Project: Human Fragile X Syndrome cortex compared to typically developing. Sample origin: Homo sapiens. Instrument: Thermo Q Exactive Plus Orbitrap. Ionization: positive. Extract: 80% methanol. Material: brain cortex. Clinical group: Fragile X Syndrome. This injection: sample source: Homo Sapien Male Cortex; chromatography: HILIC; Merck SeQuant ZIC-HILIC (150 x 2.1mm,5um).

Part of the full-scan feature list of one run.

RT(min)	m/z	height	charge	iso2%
8.57	104.071	6.4e7	-	-
8.57	202.071	1.3e6	-	-
8.64	134.045	6.0e6	-	-
8.67	102.055	4.1e6	-	-
8.67	185.111	8.6e5	-	-
8.67	384.115	7.7e5	-	-
8.67	104.075	7.3e5	-	-
8.69	308.091	7.7e6	-	-
8.69	227.114	3.2e6	-	-
8.71	104.071	1.1e8	-	-
8.71	87.045	4.6e7	1	-
8.71	330.073	1.3e6	-	-
8.74	86.061	3.8e7	1	-
8.74	158.045	6.6e6	-	-
8.76	132.102	1.1e6	-	-
8.76	80.050	7.2e5	-	-
8.79	104.071	1.1e8	1	1
8.79	156.077	2.1e7	-	-
8.79	134.045	1.1e7	-	-
8.79	105.074	5.0e6	1	-
8.79	159.076	4.0e6	-	-
8.79	238.045	1.1e6	-	-
8.79	399.144	8.6e5	1	-
8.79	309.095	8.0e5	1	-
8.79	198.053	7.9e5	-	-
8.79	125.000	7.5e5	-	-
8.81	216.063	4.5e6	1	-
8.81	206.055	1.0e6	-	-
8.81	184.065	9.2e5	-	-
8.81	148.054	7.3e5	-	-
8.83	87.045	4.1e7	-	-
8.83	84.045	2.2e7	-	-
8.83	88.040	3.6e6	-	-
8.83	262.050	2.7e6	1	4
8.83	367.139	1.2e6	1	-
8.83	148.056	7.2e5	-	-
8.86	184.073	1.2e8	1	1
8.86	86.097	9.2e5	-	-
8.88	285.119	7.7e5	-	-
8.93	178.123	2.2e6	1	-
8.93	86.097	8.3e5	-	-
8.95	148.060	1.2e8	1	1
8.95	84.045	2.6e7	-	-
8.95	134.045	1.7e7	-	-
8.95	176.055	1.6e7	1	1
8.95	102.055	8.7e6	1	-
8.95	158.045	8.7e6	1	-
8.95	149.064	6.4e6	1	-
8.95	106.050	2.4e6	-	-
8.95	116.034	1.8e6	-	-
8.95	184.080	8.8e5	-	-
8.97	110.072	1.7e7	1	-
8.97	159.076	1.4e7	-	-
8.97	198.037	2.2e6	1	-
9.00	115.087	7.1e5	-	-
9.02	156.077	7.2e7	1	-
9.02	241.129	3.5e7	1	1
9.02	176.103	1.4e7	1	-
9.02	223.119	5.6e6	1	-
9.02	88.040	5.4e6	-	-
9.02	118.061	2.6e6	-	-
9.02	116.034	1.8e6	1	-
9.02	113.071	1.3e6	-	-
9.02	83.061	1.2e6	-	-
9.02	93.045	8.7e5	-	-
9.02	135.048	8.2e5	-	-
9.04	224.103	1.3e6	1	-
9.04	160.080	1.2e6	1	33
9.04	198.085	1.0e6	-	-
9.04	74.024	9.1e5	-	-
9.04	157.074	7.2e5	-	-
9.04	428.036	7.1e5	-	-
9.09	98.985	1.8e6	-	-
9.09	95.061	6.7e5	-	-
9.12	118.086	6.8e6	-	-
9.14	489.114	8.3e5	1	-
9.21	276.119	1.1e6	1	-
9.24	232.129	1.1e7	1	1
9.26	245.113	4.5e6	1	-
9.26	192.033	3.2e6	1	4
9.26	146.027	1.7e6	1	-
9.26	215.103	8.1e5	1	-
9.28	365.105	1.7e6	1	-
9.36	142.026	2.1e6	-	-
9.45	118.087	7.1e6	-	-
9.45	191.139	2.2e6	1	-
9.45	231.098	1.9e6	1	-
9.45	215.154	1.1e6	-	-
9.45	262.103	6.6e5	1	-
9.48	241.031	4.3e6	1	8
9.48	271.105	1.4e6	1	-
9.53	142.026	4.9e6	1	-
9.53	283.045	7.0e5	-	-
9.55	157.080	2.2e6	-	-
9.55	155.154	1.2e6	1	-
9.55	185.111	9.5e5	-	-
9.60	247.129	4.9e6	1	1
9.67	88.076	3.0e6	-	-
9.74	104.107	1.1e7	-	-
9.79	335.074	1.0e6	1	-
9.84	223.075	6.1e6	1	5
9.84	233.113	5.8e6	1	-
9.84	710.077	7.3e5	-	-
9.84	709.934	6.6e5	-	-
9.86	216.087	8.7e5	-	-
9.89	104.104	9.5e5	-	-
9.94	157.079	2.0e6	-	-
9.96	215.155	5.3e6	-	-
9.96	185.111	4.1e6	-	-
9.96	104.096	1.5e6	-	-
9.96	243.186	7.9e5	-	-
9.98	104.117	1.4e6	-	-
10.01	105.111	3.1e7	-	-
10.01	104.104	4.7e6	-	-
10.01	104.100	1.1e6	-	-
10.05	203.053	4.3e6	1	-
10.05	176.038	2.4e6	1	5
10.05	205.155	1.5e6	1	-
10.05	274.014	7.7e5	-	-
10.08	104.107	7.0e8	1	-
10.13	105.110	4.2e7	1	-
10.13	104.101	1.3e6	-	-
10.13	104.114	1.3e6	-	-
10.15	327.080	3.9e6	1	-
10.17	88.076	2.9e6	-	-
10.17	104.103	2.3e6	-	-
10.17	105.105	1.9e6	1	-
10.17	343.054	9.1e5	1	-
10.20	157.079	1.7e6	-	-
10.22	104.107	6.4e8	-	-
10.24	308.127	1.0e6	-	-
10.29	427.095	3.7e6	1	10
10.32	350.155	2.4e6	1	-
10.32	84.045	7.6e5	-	-
10.34	148.060	5.2e6	-	-
10.36	631.170	7.1e5	-	-
10.36	185.111	6.8e5	-	-
10.36	215.154	6.5e5	-	-
10.39	305.098	9.8e6	1	2
10.39	366.150	4.0e6	1	3
10.41	175.144	1.7e6	1	-
10.46	277.103	2.5e6	-	-
10.46	213.098	7.6e5	-	-
10.53	118.086	5.8e6	-	-
10.56	262.092	7.0e5	1	-
10.61	203.150	6.4e6	1	-
10.73	260.197	7.6e5	1	-
10.77	118.086	5.9e6	-	-
10.90	118.087	6.1e6	-	-
10.90	263.087	7.3e5	1	-
11.19	988.761	7.5e5	-	-
11.21	988.643	8.3e5	-	-
11.21	933.886	8.1e5	1	-
11.24	988.467	7.8e5	-	-
11.26	933.719	7.3e5	-	-
11.29	933.775	1.0e6	-	-
11.29	988.584	9.4e5	-	-
11.29	988.526	9.4e5	-	-
11.29	933.831	8.4e5	-	-
11.33	988.702	8.2e5	-	-
11.33	933.664	6.7e5	-	-
11.36	189.160	1.9e6	1	-
11.50	70.066	7.7e5	-	-
11.55	116.071	9.4e6	1	-
11.55	133.097	9.2e6	1	-
11.55	115.087	2.8e6	1	-
11.55	712.638	9.3e5	-	-
11.58	691.103	7.5e5	-	-
11.60	691.134	8.2e5	-	-
11.63	760.045	6.8e5	-	-
11.63	735.625	6.6e5	-	-
11.65	104.107	5.0e6	-	-
11.65	157.079	4.7e6	-	-
11.65	155.154	2.8e6	-	-
11.65	215.154	2.1e6	-	-
11.65	185.111	2.1e6	-	-
11.65	691.073	8.1e5	-	-
11.65	144.982	7.3e5	-	-
11.77	189.135	8.7e5	-	-
11.84	144.102	2.4e6	1	-
11.89	161.128	5.3e6	1	-
11.94	246.181	9.1e5	-	-
12.16	118.087	5.8e6	-	-
12.38	147.113	7.2e6	-	-
12.38	131.086	6.5e5	1	-
12.43	118.087	6.2e6	-	-
12.45	84.081	5.1e6	-	-
12.50	147.113	2.4e7	-	-
12.57	232.165	6.9e6	1	-
12.60	148.116	2.1e6	1	-
12.62	246.181	2.1e6	1	-
12.62	129.102	1.3e6	1	-
12.62	344.058	6.8e5	1	-
12.64	147.113	3.1e7	1	-
12.64	130.086	2.1e7	1	-
12.64	322.077	1.8e6	1	-
12.64	191.103	1.0e6	1	-
12.64	358.200	9.3e5	1	-
12.67	84.081	1.0e7	1	-
12.67	74.097	5.2e6	-	-
12.74	169.095	1.3e6	-	-
12.79	255.097	6.7e5	1	-
12.84	123.055	2.7e6	-	-
13.03	175.119	4.8e7	-	-
13.03	137.071	2.9e6	1	-
13.18	130.098	8.9e5	-	-
13.18	119.086	7.2e5	-	-
13.23	175.119	7.3e7	1	-
13.23	118.086	7.6e6	-	-
13.23	113.108	2.4e6	-	-
13.23	157.079	1.6e6	1	-
13.23	176.116	1.1e6	1	-
13.23	219.109	8.2e5	1	-
13.23	197.101	7.6e5	-	-
13.23	185.111	7.1e5	-	-
13.23	386.206	6.5e5	1	-
13.25	158.092	1.2e6	1	-
13.32	122.076	8.0e5	-	-
13.35	260.172	9.3e5	1	-
13.44	119.086	7.6e5	-	-
13.59	88.076	3.9e6	-	-
13.59	113.108	2.7e6	-	-
13.66	119.086	7.0e5	-	-
13.69	118.086	7.5e6	-	-
13.69	113.108	2.5e6	-	-
13.69	215.154	7.9e5	1	-
13.71	74.097	5.8e6	-	-
13.71	185.111	8.4e5	1	-
13.76	74.097	5.1e6	-	-
13.76	189.135	9.4e5	1	-
13.76	119.086	7.0e5	-	-
13.98	88.076	3.9e6	-	-
14.08	118.086	6.9e6	-	-
14.08	113.108	2.4e6	-	-
14.08	119.086	7.2e5	-	-
14.12	88.076	4.0e6	-	-
14.15	74.097	5.4e6	-	-
14.17	175.119	2.5e6	-	-
14.25	119.086	7.9e5	-	-
14.47	119.086	7.9e5	-	-
14.49	74.097	5.2e6	-	-
14.54	123.055	2.1e6	-	-
14.90	113.108	2.3e6	-	-
14.95	88.076	3.9e6	-	-
15.03	119.086	8.5e5	-	-
15.15	74.097	4.7e6	-	-
15.24	88.076	4.0e6	-	-
15.24	113.108	2.3e6	-	-
15.27	132.077	8.5e5	-	-
15.29	88.076	4.1e6	-	-
15.39	74.097	4.9e6	-	-
15.39	113.108	2.4e6	-	-
15.54	88.076	4.1e6	-	-
15.54	119.086	8.3e5	-	-
15.56	74.097	4.9e6	-	-
15.61	74.097	4.7e6	-	-
15.66	123.055	2.2e6	-	-
15.66	132.077	8.8e5	-	-
15.71	74.097	4.6e6	-	-
15.81	74.097	4.9e6	-	-
15.85	88.076	4.1e6	-	-
15.85	132.077	7.6e5	-	-
15.93	119.086	9.1e5	-	-
16.24	119.086	8.4e5	-	-
